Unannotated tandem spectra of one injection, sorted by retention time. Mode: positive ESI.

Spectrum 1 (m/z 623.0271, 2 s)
ProductMz,RelativeIntensity
289.941,4
331.956,8
353.955,5
393.970,16
413.976,9
415.972,13
455.988,15
457.982,5
475.993,17
477.988,28
478.989,4
540.006,87
541.009,9
558.016,33
623.032,100

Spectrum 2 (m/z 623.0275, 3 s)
ProductMz,RelativeIntensity
290.928,5
331.952,6
351.958,4
393.971,15
395.966,4
413.976,9
415.971,7
455.986,14
457.984,6
475.994,18
477.989,32
540.005,91
541.015,11
558.018,28
623.032,100

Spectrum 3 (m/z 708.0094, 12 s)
ProductMz,RelativeIntensity
72.081,66
89.107,100
90.111,6
428.930,7
524.902,8
582.014,8
602.022,26
640.883,6
688.012,7
690.004,16
708.013,18

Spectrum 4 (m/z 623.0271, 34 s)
ProductMz,RelativeIntensity
291.941,4
331.956,5
351.957,4
353.956,4
393.971,13
413.977,9
415.971,14
455.989,14
457.984,7
475.992,16
477.989,31
540.006,83
541.010,8
558.017,26
623.031,100

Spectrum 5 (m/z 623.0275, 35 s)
ProductMz,RelativeIntensity
331.953,7
393.970,14
413.977,9
415.972,10
455.988,15
457.982,5
475.992,18
477.990,28
540.006,88
541.012,10
558.017,27
623.030,100

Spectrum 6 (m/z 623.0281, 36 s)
ProductMz,RelativeIntensity
125.990,4
289.941,4
331.953,6
351.960,4
393.971,15
413.973,9
415.973,10
455.988,17
457.983,5
475.994,17
477.988,30
478.987,3
540.006,81
541.009,10
558.017,23
623.031,100

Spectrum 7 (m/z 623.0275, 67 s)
ProductMz,RelativeIntensity
289.940,4
331.950,7
351.960,6
393.971,20
413.977,13
415.972,13
455.986,14
457.982,4
475.993,19
477.989,28
478.984,5
540.006,99
541.006,10
558.016,25
623.032,100

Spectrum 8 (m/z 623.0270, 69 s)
ProductMz,RelativeIntensity
289.941,5
331.954,10
351.958,6
391.973,4
393.971,18
395.968,4
413.975,11
415.973,14
455.988,17
457.983,5
475.993,18
477.989,34
478.988,5
540.005,92
541.007,9
558.016,31
623.032,100

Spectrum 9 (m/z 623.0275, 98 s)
ProductMz,RelativeIntensity
125.990,5
331.953,9
351.958,6
373.961,4
393.971,16
413.976,11
415.973,8
455.989,13
457.983,4
475.992,16
477.988,30
540.007,94
541.006,8
558.015,27
623.031,100

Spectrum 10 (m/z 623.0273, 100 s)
ProductMz,RelativeIntensity
289.945,5
291.939,4
331.953,9
351.959,8
373.963,4
393.970,21
413.974,10
415.973,11
455.988,15
457.979,5
475.996,18
477.990,28
478.990,4
540.006,93
541.009,10
558.016,28
623.030,100

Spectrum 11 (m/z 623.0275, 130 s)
ProductMz,RelativeIntensity
289.942,4
331.953,10
351.963,7
353.953,4
393.969,18
413.975,9
415.971,12
455.986,16
457.978,5
475.993,18
477.988,36
478.988,4
540.005,85
541.010,10
558.016,27
623.032,100

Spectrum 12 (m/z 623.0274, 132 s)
ProductMz,RelativeIntensity
289.944,4
311.948,4
331.954,8
351.960,5
353.956,5
393.970,14
413.978,11
415.972,15
455.986,15
457.983,6
475.993,16
477.989,40
540.006,88
541.007,10
558.018,31
559.021,4
623.032,100

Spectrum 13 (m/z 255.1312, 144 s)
ProductMz,RelativeIntensity
80.049,10
82.067,5
84.079,25
91.053,6
94.064,18
96.082,7
106.065,9
107.069,6
118.064,11
120.080,37
122.060,10
132.081,25
133.086,32
134.095,6
146.096,11
147.102,13
148.111,100
149.116,8
158.094,7
175.124,7
176.109,7
191.116,7

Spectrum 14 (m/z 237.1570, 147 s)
ProductMz,RelativeIntensity
72.080,24
77.038,13
84.079,3
91.053,14
92.057,3
93.069,7
94.073,3
103.053,30
105.042,7
107.048,51
108.050,5
120.052,3
121.063,100
122.063,4
149.058,30

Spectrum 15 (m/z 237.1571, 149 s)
ProductMz,RelativeIntensity
72.080,26
77.037,9
91.053,6
92.053,3
93.069,20
103.053,28
105.044,6
107.048,48
108.051,3
121.063,100
122.066,9
123.077,2
134.093,2
149.059,35
150.062,3
178.923,2
220.131,2

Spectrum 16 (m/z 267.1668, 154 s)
ProductMz,RelativeIntensity
72.080,14
91.057,5
117.059,6
122.037,15
136.076,7
137.059,100
138.061,9
143.079,6
151.074,9
167.877,6
179.070,8
188.075,6
202.095,7

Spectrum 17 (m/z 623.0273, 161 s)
ProductMz,RelativeIntensity
289.942,3
331.952,6
351.961,4
352.943,4
393.969,15
413.980,6
415.974,10
455.985,12
457.981,4
475.996,14
477.990,33
540.006,79
541.005,9
558.016,29
559.018,4
623.031,100

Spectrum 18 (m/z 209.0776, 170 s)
ProductMz,RelativeIntensity
66.034,6
77.037,12
84.961,12
95.049,5
103.053,100
104.055,9
105.041,13
106.048,5
115.053,9
122.058,5
123.043,21
131.047,27
136.096,6
149.056,16
173.059,5

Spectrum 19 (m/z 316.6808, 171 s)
ProductMz,RelativeIntensity
70.064,17
72.080,14
86.095,8
112.086,12
113.091,9
116.070,59
127.039,29
150.090,17
170.012,8
171.147,10
180.102,25
185.099,9
197.129,11
211.156,17
215.140,11
216.122,12
225.129,11
226.136,8
228.187,11
239.149,100
256.177,8
268.178,10

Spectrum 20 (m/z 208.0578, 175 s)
ProductMz,RelativeIntensity
65.039,9
79.055,7
84.957,6
89.038,31
91.053,7
92.048,17
93.048,4
106.063,6
107.048,7
116.048,100
117.057,17
134.059,34
144.044,77
145.048,10
148.038,10
162.054,73
163.053,6

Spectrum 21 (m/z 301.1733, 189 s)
ProductMz,RelativeIntensity
70.065,46
72.079,27
88.075,27
107.048,83
112.085,16
113.070,19
114.101,46
129.112,29
130.097,18
131.128,27
147.123,97
161.058,28
177.054,17
191.069,18
214.119,31
219.064,46
223.074,30
255.101,100
256.104,24
297.111,95
298.112,19
301.174,25

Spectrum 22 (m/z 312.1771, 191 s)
ProductMz,RelativeIntensity
91.052,6
107.048,8
119.048,15
119.078,5
123.043,6
136.050,3
147.042,19
152.042,6
164.041,4
167.044,4
167.069,100
168.073,11
175.038,36
176.046,5
192.044,3
207.063,19
227.071,3
236.066,6
251.023,3
251.091,53
252.087,6
253.097,3

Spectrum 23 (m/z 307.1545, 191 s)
ProductMz,RelativeIntensity
70.065,5
113.069,5
115.052,7
116.073,5
120.078,4
136.077,4
139.036,8
147.044,5
147.122,15
151.038,6
173.053,8
173.105,5
175.037,8
187.081,4
207.062,11
230.064,4
251.090,100
278.056,9
293.050,4
293.079,11
295.099,12
305.155,5

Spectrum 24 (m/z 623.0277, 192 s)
ProductMz,RelativeIntensity
289.944,5
331.954,9
351.957,6
353.955,4
393.971,22
395.967,5
413.976,10
415.972,11
455.989,14
457.982,7
475.992,20
477.988,35
478.985,4
540.006,99
541.010,10
558.015,37
623.031,100

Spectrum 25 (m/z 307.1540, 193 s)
ProductMz,RelativeIntensity
81.033,6
110.071,6
114.054,6
116.066,5
129.025,6
129.105,5
139.037,5
147.041,8
147.123,6
175.036,11
178.160,7
179.073,6
198.105,4
207.062,16
251.089,100
263.061,4
293.081,4
305.154,11

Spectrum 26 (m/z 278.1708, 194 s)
ProductMz,RelativeIntensity
72.080,56
92.049,30
97.076,16
107.048,100
108.044,40
114.101,81
120.079,15
124.086,59
131.049,25
131.128,70
147.043,33
156.010,32
186.032,33
189.055,13
199.114,16
204.043,21
213.112,12
225.091,76
226.095,11
253.086,26
260.126,27
267.100,24

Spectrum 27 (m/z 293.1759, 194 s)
ProductMz,RelativeIntensity
72.080,60
97.075,12
107.048,86
114.101,73
115.087,9
119.048,11
131.128,100
161.058,16
177.054,17
184.109,12
191.070,11
198.107,13
214.119,46
219.064,42
223.075,26
237.092,10
255.101,82
256.105,18
264.157,9
289.154,10
290.137,22
293.178,16

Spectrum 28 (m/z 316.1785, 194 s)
ProductMz,RelativeIntensity
70.064,19
72.081,13
112.086,10
113.068,17
114.102,31
115.086,11
129.113,17
131.129,21
137.058,100
138.063,11
147.122,46
154.083,7
161.056,16
219.066,18
221.113,9
237.124,14
243.126,8
251.121,7
285.113,12
289.157,8
290.138,22
316.183,39

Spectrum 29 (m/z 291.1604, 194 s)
ProductMz,RelativeIntensity
72.080,57
97.076,16
107.048,100
114.102,96
115.087,10
119.047,15
131.128,84
157.107,10
161.059,24
177.054,24
184.109,16
191.069,22
195.079,12
198.107,10
203.069,14
214.120,37
219.064,46
223.075,40
237.090,12
255.101,100
256.105,11
289.154,12

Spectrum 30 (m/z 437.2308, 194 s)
ProductMz,RelativeIntensity
110.070,13
112.074,4
114.097,6
120.078,7
156.079,5
249.121,4
279.118,4
314.133,4
437.236,100

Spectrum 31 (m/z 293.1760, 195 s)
ProductMz,RelativeIntensity
72.080,73
97.075,15
107.048,68
114.101,87
115.087,10
119.047,14
131.128,100
161.059,20
167.098,8
177.054,22
184.108,11
191.068,16
198.107,12
203.069,11
214.119,35
219.065,41
223.074,35
255.101,91
256.103,15
289.155,9
290.138,17
293.177,14

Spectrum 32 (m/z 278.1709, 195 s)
ProductMz,RelativeIntensity
72.080,44
92.049,17
97.075,26
107.048,100
108.044,19
114.101,85
124.086,35
131.048,25
131.128,100
147.043,27
156.010,25
186.031,19
189.053,15
199.115,14
204.042,10
225.090,73
226.095,13
253.084,34
259.141,18
260.127,26
267.099,25
278.173,10

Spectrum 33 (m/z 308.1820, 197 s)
ProductMz,RelativeIntensity
72.080,18
98.059,7
114.102,51
115.090,6
131.128,52
137.058,100
138.063,8
161.059,7
167.097,8
177.053,7
191.067,10
203.070,10
219.065,24
229.127,21
243.124,10
253.085,6
279.164,8
285.112,25
286.114,8
290.139,17
295.096,10
308.183,24

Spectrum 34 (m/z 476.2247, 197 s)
ProductMz,RelativeIntensity
86.097,4
116.071,3
136.073,3
137.077,3
145.026,10
177.053,25
178.057,5
219.048,3
221.080,100
222.084,14
223.084,3
248.024,3
267.121,3
276.166,3
286.145,3
303.101,3
351.158,3
417.159,3
418.155,3

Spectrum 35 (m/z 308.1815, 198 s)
ProductMz,RelativeIntensity
72.080,32
97.076,7
114.102,56
115.086,6
131.128,58
137.059,100
138.063,10
157.107,6
161.059,14
167.100,6
177.055,9
191.068,10
213.114,6
219.064,21
229.126,20
251.091,6
253.085,10
285.111,23
289.154,5
290.139,19
295.099,6
308.181,8

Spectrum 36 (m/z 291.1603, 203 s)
ProductMz,RelativeIntensity
72.080,11
97.075,15
98.059,46
114.101,50
115.086,12
131.129,100
157.107,72
176.104,9
198.108,14
201.053,14
212.102,11
213.118,9
219.069,9
234.063,12
235.073,39
263.065,23
267.098,29
277.084,51
278.057,71
279.060,10
289.161,10
291.162,17

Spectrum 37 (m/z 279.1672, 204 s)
ProductMz,RelativeIntensity
91.053,6
93.069,9
103.053,16
114.102,3
120.080,100
121.082,14
131.049,2
145.039,2
191.084,3
201.043,3

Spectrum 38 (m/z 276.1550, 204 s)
ProductMz,RelativeIntensity
72.079,8
84.049,5
98.059,13
103.053,8
107.048,7
114.102,9
120.079,100
121.083,7
131.129,20
157.107,15
171.044,7
183.101,6
207.079,10
219.079,7
235.075,9
236.078,6
237.088,10
247.076,13
248.078,4
263.066,30
265.084,33
266.087,16

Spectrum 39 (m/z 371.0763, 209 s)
ProductMz,RelativeIntensity
86.097,6
117.032,4
132.996,6
159.006,4
179.039,4
180.106,4
187.006,100
188.008,11
205.017,79
206.022,15
207.022,5
223.026,78
241.038,15
243.039,4
252.133,5

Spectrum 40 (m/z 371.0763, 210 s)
ProductMz,RelativeIntensity
56.964,3
72.079,4
84.081,3
86.096,3
109.101,2
120.078,4
130.084,3
132.995,9
146.059,2
161.065,4
181.100,3
187.005,75
188.009,6
197.043,4
205.016,100
206.021,15
223.026,55
224.031,6
241.037,10
242.040,4
265.106,2
369.126,2

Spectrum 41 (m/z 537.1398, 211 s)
ProductMz,RelativeIntensity
116.070,2
129.103,2
187.006,10
205.016,100
206.017,10
223.027,84
224.029,8
241.037,32
242.042,4
371.079,36
372.082,6
389.089,12
390.089,4

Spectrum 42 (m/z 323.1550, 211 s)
ProductMz,RelativeIntensity
96.080,4
106.063,6
108.080,5
121.065,3
122.060,4
122.095,3
124.073,28
125.076,4
136.075,79
137.061,4
137.076,7
138.087,5
150.055,3
164.070,100
165.075,12
166.080,3
182.079,7
222.154,3
223.028,4
241.038,3
265.098,3
277.123,3

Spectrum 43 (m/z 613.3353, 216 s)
ProductMz,RelativeIntensity
86.095,8
147.039,5
165.056,4
185.094,7
192.072,7
201.124,7
214.116,4
215.137,3
282.182,4
300.155,4
387.220,17
417.248,4
537.664,4
538.208,4
613.340,100

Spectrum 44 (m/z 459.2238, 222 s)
ProductMz,RelativeIntensity
86.095,7
120.079,4
137.059,4
143.075,4
221.091,4
283.107,4
299.126,8
301.144,4
313.171,4
317.111,11
319.143,4
370.120,4
383.148,6
401.159,100
402.165,23
403.165,7
435.129,4
437.214,4
457.060,4
457.173,6

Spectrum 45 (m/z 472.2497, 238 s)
ProductMz,RelativeIntensity
70.066,7
120.079,13
164.074,6
180.101,6
219.151,21
228.136,8
229.154,100
230.159,9
245.127,5
302.150,7
424.125,7
457.189,8

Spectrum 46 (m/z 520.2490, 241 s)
ProductMz,RelativeIntensity
86.095,2
121.063,2
123.042,2
167.069,12
168.070,3
180.102,5
181.105,3
207.063,6
251.091,100
252.094,14
253.096,4
505.176,2

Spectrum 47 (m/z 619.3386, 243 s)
ProductMz,RelativeIntensity
125.990,3
289.941,3
291.939,7
331.948,7
333.949,2
351.962,4
353.953,3
373.965,3
393.969,15
394.971,3
395.971,3
413.969,8
415.972,9
455.988,11
457.984,6
475.994,15
477.988,30
478.983,3
540.005,100
541.014,6
558.016,30
559.022,3

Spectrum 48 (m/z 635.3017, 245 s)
ProductMz,RelativeIntensity
120.080,5
141.101,5
213.085,6
336.156,5
343.164,100
344.164,16
345.175,5
363.113,5
510.231,6
511.230,9
579.179,5
635.311,18

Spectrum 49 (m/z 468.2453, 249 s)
ProductMz,RelativeIntensity
105.906,5
110.071,13
156.075,13
180.098,5
209.132,5
228.038,5
285.159,20
286.155,5
343.163,18
344.172,100
345.176,21
346.178,7
420.282,5

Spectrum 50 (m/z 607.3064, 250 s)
ProductMz,RelativeIntensity
140.068,5
173.092,5
245.125,6
299.139,6
300.136,5
330.010,7
331.166,11
343.155,9
344.183,5
358.150,20
359.161,100
360.164,31
453.187,5
464.219,11
465.232,11
466.236,29
467.237,19
482.227,16
483.228,13
589.306,11
591.321,13
592.322,7

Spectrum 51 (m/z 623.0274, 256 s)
ProductMz,RelativeIntensity
125.991,5
291.938,4
331.957,6
353.953,4
393.970,14
413.976,10
415.970,11
455.985,14
457.984,4
475.994,16
477.987,34
540.006,79
541.006,6
558.016,32
623.031,100

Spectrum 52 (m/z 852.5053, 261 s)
ProductMz,RelativeIntensity
539.120,4
622.025,4
629.268,4
852.509,100

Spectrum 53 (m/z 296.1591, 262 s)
ProductMz,RelativeIntensity
79.053,8
106.060,13
110.058,28
123.039,8
123.082,8
124.074,100
125.084,30
126.088,12
164.070,17
165.074,8
167.038,13
180.103,17
225.142,9
235.128,8
270.141,10
271.140,10
283.148,12
285.158,47

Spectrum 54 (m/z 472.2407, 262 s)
ProductMz,RelativeIntensity
84.082,5
110.069,12
122.061,3
124.076,9
138.090,4
150.092,4
166.090,4
168.063,8
180.100,100
181.105,11
227.102,4
232.215,3
303.168,6
347.161,11
348.113,3
419.136,3

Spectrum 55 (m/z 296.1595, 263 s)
ProductMz,RelativeIntensity
83.084,6
96.079,17
106.064,12
107.066,6
110.060,19
111.064,8
124.075,100
125.082,59
126.089,17
136.075,22
162.092,7
164.068,17
180.099,13
211.122,27
225.139,15
270.137,9
271.146,17
282.132,10
283.142,18
285.159,81
286.166,13
287.155,6

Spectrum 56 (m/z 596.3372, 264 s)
ProductMz,RelativeIntensity
343.165,44
344.171,100
345.173,30
346.176,4
468.248,20
469.255,17
470.259,5
593.332,28
594.335,13

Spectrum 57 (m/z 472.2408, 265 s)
ProductMz,RelativeIntensity
123.038,5
124.075,7
125.079,5
166.084,6
168.070,6
180.101,100
181.103,10
182.106,6
184.081,5
287.108,5
292.097,6
343.164,5
346.131,8
347.163,19
348.165,5
350.168,6

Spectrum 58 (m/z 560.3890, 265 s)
ProductMz,RelativeIntensity
173.057,6
195.102,6
322.823,5
370.130,5
397.046,6
541.175,6
557.302,6
560.395,100

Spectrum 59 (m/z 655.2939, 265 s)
ProductMz,RelativeIntensity
273.215,6
319.128,9
343.159,11
345.142,100
346.147,28
347.151,13
356.137,5
470.230,11
478.240,5
496.210,6
497.214,6
498.198,5
514.212,6
530.208,6
615.264,6
615.308,7
637.304,5

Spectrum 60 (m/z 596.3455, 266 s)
ProductMz,RelativeIntensity
343.165,40
344.171,100
345.175,37
346.180,5
468.248,15
469.255,16
470.264,17
471.266,5
593.331,25
594.336,12
596.351,3

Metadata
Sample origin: Homo sapiens
MS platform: maXis
Clinical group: inflammatory bowel disease
Material: feces
Title: IBD 200 Human Fecal and Serum Samples 020520
